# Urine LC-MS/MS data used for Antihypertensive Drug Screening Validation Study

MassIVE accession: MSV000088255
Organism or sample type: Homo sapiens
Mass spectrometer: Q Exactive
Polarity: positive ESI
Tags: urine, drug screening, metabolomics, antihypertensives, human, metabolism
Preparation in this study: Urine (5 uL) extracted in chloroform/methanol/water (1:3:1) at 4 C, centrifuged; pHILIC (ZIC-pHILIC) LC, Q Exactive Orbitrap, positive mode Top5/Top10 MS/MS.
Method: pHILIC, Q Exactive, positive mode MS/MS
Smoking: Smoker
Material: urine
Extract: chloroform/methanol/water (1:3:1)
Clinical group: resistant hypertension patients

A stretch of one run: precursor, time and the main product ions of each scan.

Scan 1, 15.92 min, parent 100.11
55.0547(426) 58.0290(77) 72.0810(233) 83.0851(122) 100.1115(999)

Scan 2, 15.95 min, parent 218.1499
55.0543(38) 62.0309(36) 67.0445(38) 70.0649(38) 72.0811(999) 84.0444(353) 89.1074(250) 130.0502(71) 141.8251(39) 177.1025(51) 200.1400(48) 208.8895(43)

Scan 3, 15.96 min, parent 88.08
53.0027(20) 53.0389(33) 60.0810(23) 70.0650(999) 71.0492(38) 71.0600(24) 71.0685(47)

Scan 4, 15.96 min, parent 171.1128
55.0543(97) 57.0578(49) 70.0649(33) 72.0445(236) 83.0851(31) 84.0810(132) 89.0707(106) 91.8615(19) 101.1167(23) 108.0805(109) 111.0920(119) 125.1077(999) 154.0868(33) 171.1133(710)

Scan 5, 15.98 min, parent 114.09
72.0445(75) 86.0604(165) 86.0711(548) 104.0822(177) 114.0911(999)

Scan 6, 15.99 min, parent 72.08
53.0026(11) 55.0547(275) 56.0497(11) 56.0971(11) 57.0578(156) 72.0810(999)

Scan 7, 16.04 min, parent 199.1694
53.0026(97) 55.0544(170) 69.0700(999) 71.0492(17) 74.0964(12) 83.0858(50) 84.0809(15) 111.1164(700) 152.1263(17) 179.1294(20) 181.0710(29)

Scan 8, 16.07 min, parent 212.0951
53.0026(16) 58.0652(157) 59.0493(26) 70.0649(14) 72.0806(116) 88.0755(29) 90.0915(82) 123.0109(124) 141.0210(14) 168.0675(48) 212.0959(999)

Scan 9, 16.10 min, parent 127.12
55.0547(104) 82.0652(64) 84.0810(276) 127.1226(999)

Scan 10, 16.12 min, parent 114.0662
72.0444(10) 86.0710(101) 104.0822(19) 114.0657(999)

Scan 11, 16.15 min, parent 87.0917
53.0390(119) 54.9892(10) 58.0655(63) 70.0649(999) 76.0973(13) 87.0919(148)

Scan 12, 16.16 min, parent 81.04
53.9977(167) 54.0343(999) 61.0492(61)

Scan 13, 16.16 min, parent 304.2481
53.0027(69) 55.0547(110) 57.0700(17) 69.0700(777) 71.0491(16) 83.0858(24) 111.1164(999) 199.1682(117)

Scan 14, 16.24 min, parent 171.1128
55.0546(95) 57.0577(94) 70.0655(28) 71.0605(28) 72.0444(284) 72.0804(33) 84.0809(138) 89.0707(155) 94.1012(26) 100.1115(25) 108.0804(116) 110.0838(22) 111.0919(140) 112.1129(23) 113.1069(34) 115.9288(22) 125.1077(999) 130.0867(28) 171.1133(814)

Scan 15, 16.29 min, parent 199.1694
53.0027(82) 55.0547(172) 69.0700(999) 70.0649(19) 71.0492(17) 74.0964(17) 83.0858(14) 84.9847(12) 103.9665(14) 111.1163(749) 181.0711(19)

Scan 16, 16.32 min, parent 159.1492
53.0389(10) 55.0547(238) 56.0502(11) 57.0336(51) 60.0810(162) 69.0699(29) 70.0655(21) 72.0445(61) 72.0636(11) 72.0804(65) 83.0492(999) 86.0596(14) 86.0961(420) 98.0970(13) 100.0213(13) 100.0754(828) 103.1231(13) 142.1234(147) 159.1497(494)

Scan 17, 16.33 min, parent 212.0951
53.0023(20) 58.0652(136) 59.0495(28) 70.0649(16) 72.0806(114) 88.0755(46) 90.0915(95) 123.0108(137) 141.0210(16) 168.0681(50) 212.0959(999)

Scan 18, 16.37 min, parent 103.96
58.0656(999) 60.0810(533) 62.0601(56) 62.9819(69)

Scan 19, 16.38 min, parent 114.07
56.9516(93) 72.0444(125) 74.9328(113) 86.0710(999)

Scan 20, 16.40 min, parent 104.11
53.0521(25) 58.0655(551) 60.0810(274) 62.9819(27) 104.1073(999)

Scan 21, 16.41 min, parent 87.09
53.0390(143) 58.0655(68) 70.0650(999) 87.0919(136)

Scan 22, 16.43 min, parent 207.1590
55.0547(126) 57.0700(343) 65.0835(51) 82.0053(78) 83.0607(67) 89.0595(999) 101.0964(104) 107.0699(62) 120.0316(61) 133.0859(111) 151.0959(79) 165.1131(74)

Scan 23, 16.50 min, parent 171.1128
55.0546(95) 57.0577(96) 72.0444(247) 72.0810(30) 73.0643(21) 83.0858(25) 84.0809(101) 89.0707(129) 95.0494(20) 108.0804(109) 111.0919(128) 113.1080(25) 125.1075(999) 171.1132(906)

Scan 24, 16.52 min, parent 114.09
72.0444(194) 72.0810(67) 86.0596(100) 86.0710(532) 114.0910(999)

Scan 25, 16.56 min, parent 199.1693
53.0026(70) 55.0547(159) 56.9650(16) 57.0700(11) 69.0699(999) 71.0491(25) 83.0850(25) 111.1173(619) 124.0513(15) 139.0050(14) 154.8843(15) 157.0720(15) 171.0880(16) 181.0733(27)

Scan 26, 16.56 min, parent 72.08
54.5911(10) 55.0547(275) 56.0497(17) 57.0578(156) 72.0810(999)

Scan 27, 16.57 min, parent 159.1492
55.0547(260) 60.0810(160) 70.0654(15) 72.0445(94) 72.0810(20) 83.0491(999) 86.0967(94) 100.0754(689) 142.1235(56) 159.1496(323)

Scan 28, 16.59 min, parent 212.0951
53.0023(16) 58.0652(142) 59.0495(26) 72.0806(123) 88.0755(38) 90.0914(83) 123.0108(139) 141.0210(7) 168.0680(53) 212.0958(999)

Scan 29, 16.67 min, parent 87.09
53.0391(132) 54.9517(10) 58.0655(71) 70.0650(999) 87.0920(153)

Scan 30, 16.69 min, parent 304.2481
53.0027(65) 55.0547(130) 69.0700(801) 83.0857(35) 89.0595(12) 111.1163(999) 199.1681(115)

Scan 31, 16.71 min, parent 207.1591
55.0542(72) 57.0700(318) 66.0161(53) 73.0643(53) 89.0595(999) 101.0963(106) 133.0858(81) 151.0958(75) 161.8830(70) 165.1150(74) 207.1593(76)

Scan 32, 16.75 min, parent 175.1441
56.0497(43) 60.0809(38) 70.0650(230) 84.0810(999) 116.0710(60) 130.0866(318) 130.1219(45) 175.1448(312)

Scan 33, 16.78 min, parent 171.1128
55.0546(115) 57.0573(103) 72.0444(229) 83.0857(31) 84.0809(138) 89.0706(97) 96.0085(23) 108.0815(61) 111.0919(150) 125.1075(999) 171.1131(981)

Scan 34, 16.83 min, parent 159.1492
53.0389(11) 55.0544(240) 60.0811(150) 72.0446(69) 72.0810(28) 83.0493(999) 86.0960(50) 100.0755(645) 142.1234(11) 159.1498(272)

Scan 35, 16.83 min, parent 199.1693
53.0026(85) 55.0547(160) 56.9650(11) 57.0700(17) 59.9715(12) 69.0699(999) 71.0491(17) 83.0858(53) 111.1174(685) 157.0719(20) 158.1548(17) 181.0733(34) 184.8308(15)

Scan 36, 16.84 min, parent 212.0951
53.0022(20) 58.0652(142) 59.0496(29) 70.0649(8) 72.0806(117) 88.0755(35) 90.0914(77) 123.0108(120) 141.0210(13) 168.0679(44) 212.0958(999)

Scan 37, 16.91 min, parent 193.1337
53.0026(24) 59.0495(832) 68.0496(24) 84.0809(204) 92.0497(33) 107.0729(568) 117.0906(33) 120.0814(119) 131.0732(111) 132.0809(404) 133.0888(118) 134.0964(278) 144.0816(100) 146.0970(765) 150.0916(32) 161.1064(30) 171.1072(30) 175.1230(125) 193.1347(999)

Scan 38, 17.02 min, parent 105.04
58.0654(137) 59.0689(202) 60.0811(764) 61.0842(999)

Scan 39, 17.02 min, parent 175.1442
56.0497(57) 60.0809(42) 69.8944(41) 70.0655(381) 72.0810(63) 84.0809(999) 85.0649(42) 116.0710(70) 130.0867(203) 138.8248(51) 175.1446(391)

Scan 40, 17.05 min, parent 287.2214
53.0026(49) 55.0546(160) 62.0234(26) 69.0700(970) 81.9497(37) 83.0850(49) 93.9292(32) 111.1164(999) 161.0287(37)

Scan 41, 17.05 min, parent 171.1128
55.0542(90) 57.0573(48) 72.0446(212) 83.0850(91) 84.0809(92) 89.0706(148) 108.0804(119) 111.0919(150) 112.0757(27) 125.1076(999) 154.0866(29) 171.1133(930)

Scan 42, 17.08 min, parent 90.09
57.0577(22) 70.0654(114) 72.0811(999) 73.0839(43) 90.0913(473)

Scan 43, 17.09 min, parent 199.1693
53.0026(88) 54.0165(11) 55.0546(136) 57.0700(22) 69.0700(999) 74.0957(15) 83.0858(30) 87.0341(12) 111.1164(637) 125.9453(13) 181.0710(23)

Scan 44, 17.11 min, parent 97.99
51.0594(65) 55.0546(103) 56.9651(946) 70.0649(999)

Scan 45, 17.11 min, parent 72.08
53.0022(8) 53.0388(7) 55.0547(195) 57.0574(109) 72.0809(999)

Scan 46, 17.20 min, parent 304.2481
53.0024(48) 55.0544(116) 69.0700(770) 71.0492(22) 83.0851(28) 111.1164(999) 199.1684(128)

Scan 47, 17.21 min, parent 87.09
53.0389(118) 58.0655(50) 70.0650(999) 87.0919(162)

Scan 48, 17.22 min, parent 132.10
56.0581(19) 58.0655(16) 60.0447(22) 63.8846(15) 70.0655(36) 72.0445(30) 72.0809(440) 73.0478(32) 73.0843(752) 86.0960(23) 88.0761(36) 114.0923(90) 115.0948(999) 132.1026(95)

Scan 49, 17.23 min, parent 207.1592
55.0546(57) 57.0700(329) 85.0650(93) 89.0595(999) 101.0964(261) 107.0698(64) 133.0858(115) 160.9339(68)

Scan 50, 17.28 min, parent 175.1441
60.0809(28) 70.0649(378) 70.9703(30) 72.0811(999) 84.0811(645) 87.0441(68) 87.0749(30) 116.0699(70) 130.0872(235) 140.1074(134) 158.1171(280) 160.0795(34) 175.1451(219)

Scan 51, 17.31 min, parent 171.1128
55.0547(43) 56.0498(19) 57.0574(88) 72.0446(216) 72.0810(30) 83.0851(25) 84.0810(49) 89.0707(133) 108.0805(141) 111.0920(145) 125.0706(25) 125.1077(999) 154.0867(26) 171.1134(841)
